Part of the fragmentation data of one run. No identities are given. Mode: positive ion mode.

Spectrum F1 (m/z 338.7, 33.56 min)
```
(149.5, 42)
(163.4, 42)
(177.4, 45)
(191.3, 49)
(219.4, 44)
(303.4, 999)
(304.4, 190)
(321.4, 951)
(321.7, 54)
(322.3, 240)
```

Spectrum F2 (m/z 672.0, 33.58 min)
```
(536.8, 463)
(602.2, 309)
(603.5, 999)
(604.8, 645)
(605.6, 740)
(605.9, 329)
(647.6, 270)
(649.9, 272)
(669.5, 449)
(670.0, 843)
```

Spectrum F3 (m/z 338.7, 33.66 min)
```
(163.4, 59)
(205.4, 61)
(233.4, 50)
(268.4, 48)
(282.4, 56)
(303.4, 999)
(303.7, 63)
(304.4, 218)
(321.4, 971)
(322.4, 226)
```

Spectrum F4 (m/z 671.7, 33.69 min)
```
(360.3, 162)
(410.9, 154)
(536.8, 126)
(603.5, 494)
(604.8, 147)
(605.5, 270)
(627.0, 123)
(647.6, 132)
(669.5, 999)
(670.0, 215)
```

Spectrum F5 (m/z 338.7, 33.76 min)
```
(149.5, 58)
(191.4, 41)
(268.4, 52)
(282.4, 47)
(303.4, 788)
(303.7, 59)
(304.4, 194)
(321.4, 999)
(321.7, 56)
(322.4, 192)
```

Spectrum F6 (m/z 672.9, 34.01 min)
```
(400.9, 251)
(410.9, 246)
(536.8, 705)
(538.8, 292)
(546.8, 210)
(602.9, 332)
(603.5, 999)
(604.7, 861)
(605.6, 693)
(670.5, 394)
```

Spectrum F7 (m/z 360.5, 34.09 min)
```
(227.0, 999)
(233.1, 529)
(281.1, 295)
(283.1, 977)
(291.1, 411)
(296.4, 248)
(301.2, 293)
(313.0, 230)
(316.0, 259)
(341.4, 412)
```

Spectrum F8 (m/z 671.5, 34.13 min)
```
(360.4, 244)
(410.9, 286)
(536.8, 294)
(602.1, 262)
(603.5, 999)
(604.7, 520)
(640.4, 255)
(651.9, 267)
(653.1, 325)
(669.5, 929)
```

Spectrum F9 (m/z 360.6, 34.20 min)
```
(177.2, 542)
(217.0, 999)
(227.0, 913)
(233.0, 447)
(235.1, 355)
(247.0, 859)
(260.4, 396)
(283.3, 679)
(291.0, 959)
(301.2, 656)
```

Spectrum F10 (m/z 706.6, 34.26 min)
```
(659.5, 217)
(661.6, 201)
(669.5, 999)
(670.5, 559)
(671.4, 123)
(687.0, 169)
(687.4, 215)
(689.4, 112)
(692.1, 292)
(692.7, 178)
```

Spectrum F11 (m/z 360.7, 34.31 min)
```
(217.0, 565)
(227.1, 999)
(233.0, 834)
(259.1, 234)
(283.1, 249)
(292.9, 642)
(304.1, 262)
(313.3, 371)
(342.3, 293)
(343.0, 372)
```

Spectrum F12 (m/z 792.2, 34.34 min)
```
(537.5, 254)
(538.5, 83)
(721.8, 80)
(722.8, 163)
(724.7, 119)
(733.7, 532)
(734.1, 79)
(734.7, 399)
(735.8, 106)
(791.8, 999)
```

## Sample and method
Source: Actinobacteria
Acquired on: amaZon ETD
Preparation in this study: 1 L cultures in IPS-2 medium extracted with EtOAc or BuOH; 100 ug analysed by LC-MS/MS on amaZon ETD ion trap.
Medium: IPS-2
Strain: CNQ027
Extract: ethyl acetate
Method: amaZon ETD ion trap
Study: actinomycete CNQ796, CNQ027, CNP993, CNP994, CNT335, CNX449, CNX657 extracts
Tags: actinobacteria
Accession: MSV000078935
